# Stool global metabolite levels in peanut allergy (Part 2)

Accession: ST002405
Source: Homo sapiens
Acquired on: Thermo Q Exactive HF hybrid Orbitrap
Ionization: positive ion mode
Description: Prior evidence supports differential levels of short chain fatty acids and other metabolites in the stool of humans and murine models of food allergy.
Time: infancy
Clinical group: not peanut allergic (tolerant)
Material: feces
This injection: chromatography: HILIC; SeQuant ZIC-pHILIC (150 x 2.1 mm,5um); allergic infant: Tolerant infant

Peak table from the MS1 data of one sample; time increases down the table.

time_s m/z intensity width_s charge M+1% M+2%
9 236.1838 2.9e6 6 1 3 -
9 83.0611 2.0e6 9 1 2 -
11 171.1494 6.7e5 29 1 5 -
11 131.1182 6.6e5 8 1 4 -
13 100.0763 1.2e6 22 - - -
16 114.0918 2.0e6 153 1 3 -
133 171.1130 6.2e5 153 1 4 -
134 144.9823 1.5e6 154 1 2 40
135 168.9462 6.2e5 136 - - -
142 135.1018 1.4e6 148 1 2 -
146 128.9538 2.4e6 149 - - -
157 212.0952 3.9e6 144 1 3 2
166 384.2055 1.6e6 10 1 9 -
167 388.3422 1.5e7 10 1 15 1
167 371.3157 1.3e7 13 1 13 1
167 592.5308 8.9e5 13 1 32 -
169 338.3417 1.0e6 14 1 11 -
169 265.2528 6.6e5 17 1 17 -
171 297.2789 2.7e7 18 1 16 1
171 332.3159 1.9e7 16 1 14 1
171 295.2633 1.4e7 18 1 13 -
171 330.3003 8.2e6 16 1 9 -
171 315.2895 8.0e6 16 1 8 1
171 293.2478 5.1e6 16 1 10 -
171 309.2427 4.8e6 16 1 8 -
171 318.3005 2.3e6 18 1 11 -
171 283.2634 1.7e6 17 1 9 -
171 313.2740 1.3e6 18 1 12 23
171 263.2373 1.2e6 19 1 10 -
171 328.2849 1.1e6 16 1 13 -
173 174.1281 1.4e6 16 1 11 -
173 325.2378 1.4e6 16 1 16 -
174 328.2486 8.0e6 16 1 10 -
174 314.2694 2.6e6 14 1 9 -
174 326.3057 1.8e6 16 1 15 -
174 342.2645 1.0e6 16 1 18 -
176 295.2273 1.4e7 18 1 11 -
176 324.2900 1.1e7 16 1 11 -
176 279.2322 6.5e6 18 1 9 -
176 311.2220 5.7e6 18 1 9 -
176 293.2116 4.8e6 16 1 10 -
176 316.2851 4.6e6 14 1 9 -
176 344.2798 2.6e6 14 1 11 -
176 281.2478 2.5e6 16 1 9 -
176 277.2165 1.9e6 16 1 12 -
176 311.2582 1.2e6 17 1 13 -
176 329.2694 9.2e5 16 - - -
176 346.2960 6.5e5 12 1 17 -
178 330.2643 1.1e7 14 1 11 -
178 297.2431 4.6e6 18 1 9 -
178 405.2090 8.7e5 15 1 13 -
178 300.2900 8.1e5 16 1 13 -
180 404.2071 8.6e6 12 1 9 1
180 332.2801 1.9e6 12 1 10 -
180 362.2905 1.6e6 12 1 12 -
180 387.1807 1.4e6 12 1 19 -
180 322.2748 7.9e5 16 1 18 -
182 315.2535 3.9e6 12 1 8 -
182 223.0968 2.8e6 11 1 6 -
182 313.2377 2.1e6 14 1 9 -
183 177.0550 1.1e6 12 - - -
183 309.2066 8.4e5 16 1 14 -
183 344.2434 7.8e5 18 1 12 -
183 243.1830 7.7e5 16 2 23 -
185 300.1598 5.7e6 13 1 8 -
185 316.2124 7.0e5 16 - - -
185 344.2442 6.8e5 9 1 13 -
185 346.2591 6.7e5 30 - - -
190 225.1964 3.4e6 12 1 5 -
190 229.1376 1.0e6 10 - - -
190 319.1663 6.1e5 16 1 12 -
194 229.1437 2.5e6 11 1 4 -
194 246.1703 1.6e6 9 1 6 -
194 213.1495 6.1e5 31 - - -
195 348.2747 8.9e6 12 1 6 -
195 349.2769 6.3e5 7 - - -
196 213.1600 2.7e7 14 1 10 -
196 210.1129 2.3e6 10 1 6 -
198 236.1284 8.7e6 12 1 6 -
198 171.1494 7.4e6 12 1 5 -
201 279.1705 1.5e6 11 1 9 -
201 476.3060 7.9e5 12 1 14 -
201 334.1656 7.4e5 9 - - -
202 202.1440 2.7e7 9 1 8 -
202 432.2807 2.7e6 9 1 10 -
202 132.1022 1.5e6 9 - - -
202 221.0745 1.1e6 11 - - -
202 309.2061 9.4e5 14 1 18 -
202 86.0971 7.2e5 11 - - -
202 410.3277 7.1e5 14 1 18 -
204 357.2789 1.2e6 11 1 19 -
204 410.3250 6.3e5 16 1 20 -
206 388.2542 1.0e7 10 1 7 1
206 216.1598 7.5e5 20 - - -
207 344.2280 2.2e7 8 1 7 1
207 591.3183 1.5e7 10 1 20 5
207 245.1861 1.3e7 8 1 5 -
207 220.1004 1.1e7 8 1 4 2
207 222.1126 7.3e6 8 1 6 -
207 157.1338 1.3e6 8 - - -
207 156.1387 7.3e5 12 - - -
209 226.1074 3.2e6 12 1 5 -
209 265.1549 1.3e6 10 1 9 -
209 197.1287 9.2e5 7 - - -
209 425.3072 7.7e5 12 - - -
209 209.0811 7.0e5 10 - - -
211 300.2017 3.0e7 9 1 6 2
211 188.1282 2.6e7 11 1 6 -
211 184.0606 2.6e7 13 1 5 -
211 424.3058 1.0e7 9 1 11 -
211 283.1746 1.5e6 7 - - -
211 407.2779 1.2e6 11 1 23 -
211 252.1230 9.3e5 21 - - -
211 414.2037 8.4e5 11 1 17 -
211 218.1389 7.0e5 14 - - -
212 192.1232 2.1e6 14 1 6 15
212 414.2008 8.4e5 13 1 17 -
212 832.5926 7.9e5 7 1 41 -
212 332.1118 6.8e5 9 1 17 -
214 426.3213 6.7e7 9 1 22 1
214 256.1754 1.9e7 11 1 5 -
214 231.1704 1.6e7 11 1 6 1
214 263.1391 1.0e7 12 1 5 -
214 239.1490 7.7e6 7 1 5 -
214 187.1443 4.6e6 14 1 5 -
214 373.2736 3.2e6 11 1 11 -
214 834.6090 2.9e6 9 1 42 16
214 355.2627 2.3e6 13 1 22 -
214 319.1655 1.6e6 9 1 18 -
214 817.5823 8.7e5 7 1 52 -
214 407.2806 8.3e5 11 1 32 -
214 671.4264 7.1e5 9 1 48 -
214 374.2763 6.3e5 9 - - -
216 206.0848 3.6e6 17 1 6 3
216 208.0970 3.0e6 20 1 7 -
216 209.1175 1.3e6 25 1 11 -
220 152.0708 1.9e6 23 - - -
222 174.1126 1.9e7 25 1 6 -
223 229.1547 1.3e7 26 1 6 -
223 195.1228 1.1e7 19 1 4 -
223 212.1493 5.0e6 18 1 4 -
223 185.1286 4.6e6 18 1 5 -
226 135.1018 9.4e5 25 - - -
226 152.1284 7.6e5 19 - - -
227 114.0917 2.0e7 16 1 4 -
227 80.0502 4.4e6 252 - - -
227 143.1182 8.4e5 15 - - -
229 86.0970 7.4e5 29 - - -
229 128.1074 6.1e5 22 - - -
230 145.0975 9.1e5 13 - - -
231 173.1286 7.4e6 19 1 4 -
231 212.0952 7.2e6 23 1 3 -
231 256.1697 4.3e6 15 - - -
231 167.0857 1.5e6 16 - - -
231 104.0710 7.4e5 34 - - -
231 164.0708 7.2e5 15 1 7 -
233 194.0814 7.7e5 14 1 11 -
235 196.0971 1.2e6 18 - - -
236 296.1327 1.2e6 35 1 15 -
236 100.0581 1.0e6 4 - - -
241 100.0941 3.0e6 8 - - -
241 100.0576 2.1e6 4 - - -
242 101.0794 4.8e7 7 - - -
244 100.0583 3.9e6 6 - - -
244 256.1700 1.7e6 10 1 22 -
244 263.1395 1.3e6 33 - - -
245 100.0863 9.0e5 14 - - -
245 302.1758 7.1e5 25 1 31 -
247 100.0579 5.0e6 15 1 7 -
247 100.0940 4.8e6 6 1 7 -
247 100.1122 6.8e5 12 - - -
247 199.0928 6.5e5 17 - - -
247 301.0905 6.1e5 28 1 15 -
248 101.0732 1.7e6 19 1 13 -
248 99.8385 8.5e5 19 - - -
250 100.0761 8.0e8 22 1 7 -
250 199.1440 1.5e8 15 1 8 -
250 192.0690 4.1e6 17 - - -
250 151.0967 2.2e6 23 1 5 -
250 168.1232 2.1e6 22 1 4 -
250 141.1024 1.7e6 14 - - -
250 212.0951 1.6e6 5 - - -
250 301.0879 8.0e5 23 1 12 -
250 135.1017 7.9e5 10 - - -
250 291.1358 6.4e5 12 - - -
250 122.0581 6.4e5 10 - - -
251 183.1128 9.6e5 13 - - -
252 100.0944 4.5e6 12 1 7 -
252 100.3147 7.2e5 12 - - -
252 100.0397 7.0e5 14 - - -
254 100.1124 6.1e5 19 - - -
261 183.1132 9.2e5 28 - - -
261 206.1391 6.2e5 28 - - -
263 100.0946 1.6e6 9 - - -
267 272.1652 8.0e5 30 - - -
268 217.1549 5.4e6 25 - - -
272 131.0817 7.8e6 17 1 2 -
273 192.0690 1.2e7 30 - - -
273 118.0867 3.2e6 20 - - -
273 190.0502 3.0e6 27 1 4 -
273 90.0920 8.3e5 26 - - -
273 88.0763 8.2e5 16 - - -
273 272.1633 6.7e5 34 1 17 -
274 89.0716 2.6e6 16 1 2 -
280 144.9823 4.8e6 17 1 1 40
280 144.0659 9.6e5 21 - - -
281 190.1077 2.3e6 35 1 4 2
281 235.1807 1.4e6 42 - - -
287 176.0919 1.5e7 21 1 5 -
287 160.0969 1.2e7 42 - - -
287 227.0916 4.5e6 30 1 4 3
287 235.1192 2.4e6 20 1 5 -
287 114.0918 2.0e6 43 - - -
287 132.0659 1.1e6 15 - - -
287 238.1075 8.4e5 21 - - -
287 158.0815 6.4e5 21 - - -
293 238.1076 7.5e5 14 - - -
294 154.0976 3.7e6 20 1 5 -
294 236.0952 6.2e5 33 1 11 -
297 127.0505 3.1e6 14 1 2 -
297 263.1393 7.4e5 22 - - -
298 264.1078 2.4e6 23 1 5 -
298 286.0896 1.1e6 26 1 8 -
300 69.0455 2.4e6 14 1 3 -
300 104.0711 2.2e6 24 1 2 -
302 153.0660 7.8e7 21 1 7 -
302 203.1392 1.0e7 44 - - -
302 123.0478 3.8e6 19 1 2 -
302 246.0973 3.6e6 26 - - -
305 115.0507 6.9e5 14 - - -
307 116.0710 3.6e6 21 1 2 -
311 235.1806 1.3e6 38 - - -
312 102.0919 4.4e6 29 1 2 -
312 230.1583 1.1e6 68 - - -
312 202.1805 6.2e5 30 - - -
315 144.9825 8.2e5 60 - - -
317 135.1019 1.0e6 17 1 4 -
318 229.1548 1.7e7 100 - - -
318 233.1497 7.0e6 41 1 4 -
320 151.0615 1.6e7 19 1 4 -
320 214.1076 1.9e6 22 - - -
320 134.0815 6.9e5 29 1 3 -
326 146.0813 6.1e6 41 - - -
326 195.0867 1.1e6 20 1 6 -
328 124.0144 6.6e5 11 - - -
329 217.0685 3.1e6 21 - - -
329 177.0760 2.8e6 21 1 3 -
329 124.0652 6.2e5 6 - - -
332 124.0396 1.3e8 26 1 7 -
336 124.0646 7.1e5 14 1 7 3
337 226.1187 1.1e7 33 1 4 -
337 141.0661 1.0e6 14 1 5 -
337 142.0866 6.5e5 18 1 3 -
337 124.0149 6.1e5 23 - - -
338 113.0714 1.8e6 15 1 2 -
341 206.0816 2.0e6 16 1 6 -
342 230.1587 6.2e5 13 - - -
343 230.1581 8.1e5 19 - - -
345 279.1340 4.0e6 17 1 5 -
345 176.0920 2.9e6 27 1 3 -
345 222.0798 1.1e6 26 1 5 -
346 155.0816 1.1e7 33 1 3 3
346 150.0778 1.1e6 16 - - -
349 88.0764 1.4e7 35 1 3 -
349 113.0350 8.7e6 17 - - -
349 86.0971 7.9e5 32 - - -
350 234.0774 1.2e6 17 1 4 4
354 116.0710 7.0e6 21 1 2 -
354 103.1235 7.8e5 41 - - -
355 189.1235 1.3e7 44 - - -
355 190.1076 2.9e6 30 - - -
355 224.0920 1.1e6 25 - - -
360 160.0970 9.9e6 36 1 4 -
360 170.0815 1.7e6 27 1 4 -
360 190.1269 6.6e5 31 - - -
361 134.0815 1.1e6 16 - - -
361 210.0976 9.8e5 12 - - -
361 135.1019 8.3e5 42 1 5 -
361 162.0764 8.1e5 21 - - -
361 264.1442 7.7e5 36 - - -
361 167.0567 7.5e5 18 1 6 -
362 188.0920 3.1e6 28 - - -
366 154.0500 7.8e6 24 1 4 -
366 158.0815 1.6e6 45 - - -
367 268.1041 7.5e5 18 - - -
371 257.1132 3.9e6 16 1 4 -
371 128.0710 7.1e5 31 - - -
373 99.0558 1.5e6 14 1 3 -
380 157.0610 2.7e6 16 1 3 -
380 260.1606 2.2e6 23 1 6 -
380 186.1128 1.6e6 24 1 5 -
380 206.1027 8.0e5 37 - - -
381 174.0764 1.4e6 19 - - -
382 150.1126 8.3e6 17 1 4 -
382 162.1126 7.1e6 23 - - -
383 220.1181 7.4e7 23 1 10 -
383 242.1000 6.6e6 24 1 3 -
383 235.1806 1.8e6 61 - - -
386 176.0709 1.7e6 15 - - -
388 136.0619 2.5e7 18 1 3 -
388 144.0658 1.0e6 18 1 5 94
389 215.1392 1.2e7 39 1 6 -
389 219.1342 1.1e7 45 - - -
389 144.9825 7.9e5 46 - - -
389 208.0608 7.3e5 14 - - -
390 212.1026 1.7e7 22 1 6 1
390 176.0919 5.0e6 31 1 4 -
390 188.1284 3.5e6 10 1 4 3
390 137.0461 1.1e6 15 1 4 -
390 224.1130 6.8e5 18 1 7 -
392 189.0762 7.0e5 20 1 6 -
395 433.2375 1.8e6 18 - - -
395 90.0556 1.2e6 18 - - -
396 342.1379 6.4e5 25 1 17 -
398 174.1128 2.4e6 11 1 3 -
398 114.0918 9.4e5 8 - - -
398 342.1404 7.5e5 22 1 14 -
400 146.0813 2.4e7 23 1 4 -
400 166.0726 1.4e7 19 1 4 -
400 86.0607 9.2e6 22 1 2 -
400 132.0657 6.6e6 29 - - -
400 74.0608 3.7e6 11 1 2 -
400 222.0974 2.4e6 15 - - -
400 171.0766 2.1e6 19 1 3 -
400 187.0605 1.6e6 19 1 5 -
400 438.1289 9.2e5 33 1 15 -
405 437.1266 1.4e7 26 - - -
405 114.0666 1.3e7 18 - - -
405 433.1748 3.7e6 22 1 10 -
405 189.0872 3.7e6 19 1 3 -
405 397.1334 2.7e6 19 - - -
405 213.0913 1.9e6 18 1 8 -
405 167.0858 8.5e5 26 - - -
406 114.0917 7.0e5 17 - - -
408 114.0554 1.5e6 24 1 3 -
408 192.1055 1.4e6 14 1 9 -
409 143.0818 1.1e6 14 - - -
409 438.1315 7.3e5 17 - - -
411 432.1713 3.9e7 23 - - -
411 141.0660 6.5e6 17 1 2 -
411 208.0639 5.8e6 20 1 4 2
411 175.1079 1.9e6 27 - - -
411 680.2240 1.0e6 35 - - -
412 241.1547 3.4e6 19 1 6 -
412 252.1423 7.7e5 25 2 22 -
414 166.1243 9.2e5 9 - - -
414 166.0471 8.4e5 11 - - -
415 580.2235 6.0e6 16 1 15 4
415 194.1024 6.4e5 33 - - -
417 250.1275 6.6e5 28 - - -
420 166.1249 2.1e6 13 - - -
422 229.1547 1.9e7 22 1 5 -
422 115.0869 5.4e6 13 1 4 -
422 166.0487 1.6e6 8 1 16 -
423 166.0863 4.5e8 20 1 13 -
423 120.0810 7.4e7 19 1 7 -
423 407.2192 1.0e6 27 1 23 -
423 332.1710 9.8e5 17 1 18 -
423 131.0492 6.9e5 19 - - -
425 176.1135 1.8e7 19 - - -
425 103.0547 3.8e6 19 1 6 -
425 166.0469 2.1e6 7 1 11 -
425 118.0655 7.3e5 20 1 7 -
425 207.1130 6.7e5 22 - - -
425 149.0599 6.6e5 16 1 6 -
427 332.1685 1.0e6 16 1 28 -
427 407.2224 9.7e5 28 1 24 -
427 164.0743 6.8e5 19 - - -
428 212.1129 1.3e6 33 - - -
428 507.1881 1.0e6 19 1 29 -
428 302.1232 9.4e5 14 1 18 -
428 129.1050 9.1e5 19 - - -
430 506.1868 7.0e6 14 1 13 5
430 184.1181 6.4e6 19 1 3 -
430 189.0734 9.4e5 23 1 5 -
430 302.1255 8.1e5 14 1 21 -
430 171.1130 7.7e5 115 - - -
431 166.1255 1.8e6 20 1 16 3
433 137.0458 1.8e7 18 - - -
433 162.0762 7.1e6 29 1 3 -
434 174.0763 2.4e6 23 - - -
434 205.1184 1.6e6 20 1 9 -
434 114.0917 6.5e5 47 - - -
436 393.1841 4.3e6 18 1 12 3
436 362.1792 8.7e5 13 1 19 -
437 362.1818 9.7e5 15 1 17 -
439 212.0954 1.3e7 119 1 3 -
440 219.0840 2.1e7 13 1 3 1
440 363.0894 1.2e7 24 1 5 1
440 217.1185 6.8e6 22 1 4 -
440 187.1079 6.4e6 38 1 4 -
440 167.0374 3.8e6 21 1 5 4
440 253.1295 2.8e6 15 - - -
440 213.1235 2.1e6 15 - - -
440 246.1448 1.3e6 26 1 8 -
440 235.1806 1.3e6 38 - - -
440 172.0970 1.1e6 26 1 9 -
440 111.0445 8.7e5 14 - - -
440 161.0811 7.6e5 14 - - -
440 239.0511 6.9e5 15 1 10 -
